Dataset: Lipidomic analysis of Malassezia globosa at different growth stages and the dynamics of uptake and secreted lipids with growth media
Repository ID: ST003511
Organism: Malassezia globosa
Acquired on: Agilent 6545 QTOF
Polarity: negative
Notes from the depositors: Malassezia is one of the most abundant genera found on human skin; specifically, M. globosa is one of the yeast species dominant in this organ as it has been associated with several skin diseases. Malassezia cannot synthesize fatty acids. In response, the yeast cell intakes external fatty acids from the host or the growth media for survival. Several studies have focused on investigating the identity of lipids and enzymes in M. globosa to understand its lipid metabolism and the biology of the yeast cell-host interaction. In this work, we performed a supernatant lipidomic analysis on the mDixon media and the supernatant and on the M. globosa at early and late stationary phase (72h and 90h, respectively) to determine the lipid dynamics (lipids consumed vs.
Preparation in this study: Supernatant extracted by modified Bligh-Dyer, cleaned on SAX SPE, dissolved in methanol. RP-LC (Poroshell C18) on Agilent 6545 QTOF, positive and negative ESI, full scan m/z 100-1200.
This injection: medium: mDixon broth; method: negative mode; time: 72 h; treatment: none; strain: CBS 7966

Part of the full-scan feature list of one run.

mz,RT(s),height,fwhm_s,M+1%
149.009,1429,4.3e3,4,-
657.395,1429,1.5e4,10,-
761.600,1429,1.1e4,8,64
291.051,1429,7.5e3,6,12
204.000,1430,4.4e3,7,-
191.000,1430,3.4e3,6,-
105.017,1430,3.0e3,6,-
501.362,1430,2.7e3,10,-
658.398,1431,7.8e3,10,-
371.067,1431,3.5e3,6,-
458.316,1431,3.2e3,7,-
297.048,1432,5.4e3,8,-
1824.432,1432,1.6e4,4,131
1823.431,1432,8.6e3,4,-
415.320,1432,2.6e3,14,-
1939.426,1433,4.3e3,4,91
415.308,1440,2.4e3,2,-
239.060,1444,9.9e3,4,-
313.079,1444,6.6e3,4,-
472.316,1445,2.4e3,26,-
445.318,1449,3.7e3,27,-
460.316,1449,3.0e3,14,-
113.003,1450,2.4e3,10,-
1897.450,1450,1.4e4,3,-
297.048,1450,8.5e3,7,33
371.067,1450,5.0e3,4,40
144.052,1450,2.8e3,4,-
1898.452,1451,2.7e4,3,153
290.055,1451,7.7e3,6,-
134.894,1451,2.6e3,20,-
1906.445,1451,2.5e3,3,51
529.464,1451,2.5e3,8,53
219.049,1451,1.2e4,6,8
429.268,1451,4.9e3,14,33
304.052,1451,3.2e3,5,-
187.004,1451,2.7e3,11,-
305.048,1451,2.7e3,5,-
218.053,1451,6.6e3,5,-
191.000,1452,4.6e3,6,-
1176.782,1452,2.4e3,7,-
291.051,1452,1.0e4,5,-
457.300,1453,8.1e3,13,30
165.041,1455,2.0e4,3,14
149.009,1455,3.7e3,4,-
474.316,1455,2.4e3,17,-
239.060,1455,2.5e4,3,23
313.079,1455,1.4e4,3,31
224.030,1455,4.0e3,4,-
225.027,1455,2.7e3,3,-
456.303,1455,2.4e3,14,-
458.314,1457,3.8e3,10,-
501.362,1457,2.7e3,19,-
657.395,1457,1.7e4,26,47
417.323,1458,5.3e3,14,-
413.309,1458,2.4e3,12,-
429.304,1458,2.6e3,10,-
459.315,1459,6.8e3,12,-
527.449,1460,2.5e3,8,-
415.318,1460,2.7e3,17,-
488.313,1461,8.2e3,11,-
1971.468,1463,8.4e3,4,188
304.051,1465,3.2e3,6,-
529.464,1465,2.9e3,5,-
104.021,1465,2.7e3,2,-
319.101,1465,2.7e3,4,-
277.054,1465,2.5e3,5,-
290.055,1465,9.0e3,5,-
145.049,1465,5.5e3,5,-
204.001,1465,4.0e3,7,-
130.017,1465,3.7e3,6,-
566.383,1465,2.8e3,30,-
219.049,1465,1.5e4,4,-
1175.780,1465,3.2e3,5,75
144.052,1465,3.1e3,4,-
761.600,1466,9.2e3,29,-
218.053,1466,8.3e3,5,-
318.104,1466,2.5e3,4,-
305.048,1466,3.9e3,5,26
217.053,1466,2.7e3,4,-
115.002,1466,3.2e3,4,-
762.602,1467,6.3e3,25,56
289.058,1467,2.6e3,4,-
239.060,1468,2.6e4,3,25
315.078,1468,2.6e3,4,-
371.067,1470,5.8e3,4,32
509.317,1471,2.4e3,29,-
460.317,1471,2.3e3,8,-
115.920,1472,4.1e3,12,-
225.026,1473,2.4e3,9,-
165.041,1473,2.2e4,3,13
314.080,1473,5.2e3,3,-
315.077,1473,3.2e3,3,19
240.061,1473,6.2e3,3,-
290.055,1475,9.8e3,5,-
304.052,1475,4.1e3,6,-
305.048,1475,3.5e3,5,-
104.021,1475,2.9e3,2,-
318.104,1475,2.9e3,2,-
289.059,1475,2.5e3,5,-
191.000,1475,5.5e3,5,-
730.621,1475,2.4e3,56,-
277.054,1475,2.8e3,4,-
565.381,1476,6.5e3,29,-
223.029,1476,2.1e4,24,19
313.079,1477,1.6e4,19,-
297.048,1477,9.7e3,20,33
149.009,1477,5.4e3,3,-
486.314,1478,5.9e3,5,-
293.179,1478,4.4e3,52,-
487.310,1479,1.4e4,5,31
729.618,1480,4.1e3,61,-
241.057,1480,3.3e3,6,-
204.997,1481,7.5e3,53,-
289.059,1481,3.4e3,5,-
144.052,1481,3.3e3,3,-
318.104,1481,2.4e3,3,-
319.101,1481,2.4e3,5,-
130.000,1482,7.0e3,118,-
451.294,1483,9.4e3,37,-
745.612,1483,6.1e3,63,-
453.290,1483,4.8e3,30,-
452.296,1484,3.2e3,38,-
488.314,1484,3.1e3,4,-
486.314,1485,4.9e3,3,-
139.007,1486,2.5e3,10,-
217.053,1486,2.6e3,4,-
291.051,1487,1.3e4,10,13
104.997,1490,2.5e3,15,-
130.996,1491,1.3e4,144,7
131.014,1492,5.3e3,37,-
746.615,1494,3.6e3,60,-
158.012,1496,3.9e3,30,-
277.055,1499,4.1e3,37,-
105.017,1502,5.2e3,15,-
205.053,1513,1.2e4,97,-
103.057,1521,2.9e3,15,-
204.056,1523,3.3e3,43,-
248.960,1553,3.0e3,22,-
132.923,1559,2.6e3,8,-
112.986,1562,1.2e4,140,-
132.867,1591,2.7e3,28,-
1033.988,1594,1.2e5,114,21
134.865,1603,2.9e3,19,-
415.321,1607,2.4e3,3,-
415.316,1609,2.5e3,16,-
459.315,1610,4.8e3,6,-
445.318,1611,2.9e3,23,-
755.625,1614,2.7e3,11,-
311.170,1617,2.4e3,17,-
487.311,1618,7.3e4,18,-
486.313,1618,3.3e4,18,-
325.185,1618,3.6e3,12,-
488.313,1619,2.2e4,18,-
339.201,1619,2.5e3,20,-
429.304,1621,2.4e3,17,-
489.315,1621,6.4e3,20,-
103.002,1622,2.6e3,12,-
485.317,1622,4.6e3,17,-
132.923,1624,4.9e3,25,-
417.323,1624,3.3e3,24,-
516.324,1624,3.2e3,18,-
116.928,1624,2.9e3,11,-
461.311,1625,1.2e4,15,-
115.921,1626,6.3e3,28,-
514.326,1626,5.4e3,16,-
531.318,1626,3.0e3,19,53
460.314,1626,5.6e3,17,-
462.314,1628,3.7e3,10,36
143.901,1628,2.6e3,20,-
515.323,1628,7.3e3,15,-
530.320,1628,2.6e3,14,-
158.012,1631,6.8e3,34,-
104.997,1633,6.5e3,22,-
104.001,1633,3.1e3,20,-
204.017,1634,3.0e3,28,-
149.004,1636,2.8e3,30,-
174.007,1637,2.8e3,7,-
159.009,1639,8.9e3,36,-
205.014,1639,4.1e3,31,-
133.009,1640,6.3e3,52,-
132.013,1640,4.4e3,41,-
175.004,1640,2.8e3,20,-
203.017,1641,3.5e3,17,-
131.014,1642,6.0e3,39,-
130.017,1645,5.0e3,23,-
202.019,1646,3.0e3,15,-
160.008,1648,2.5e3,22,-
161.004,1648,2.4e3,22,-
220.027,1653,2.4e3,9,-
177.017,1657,2.5e3,24,-
125.900,1664,3.6e3,74,-
968.006,1682,4.5e3,113,-
171.831,1688,2.4e3,3,-
179.013,1706,2.6e3,49,-
134.008,1715,3.3e3,30,-
178.016,1731,2.4e3,7,-
135.005,1737,4.4e3,27,-
966.001,1746,9.7e4,113,-
1033.988,1776,7.6e4,113,-
1033.988,1847,8.5e4,71,-
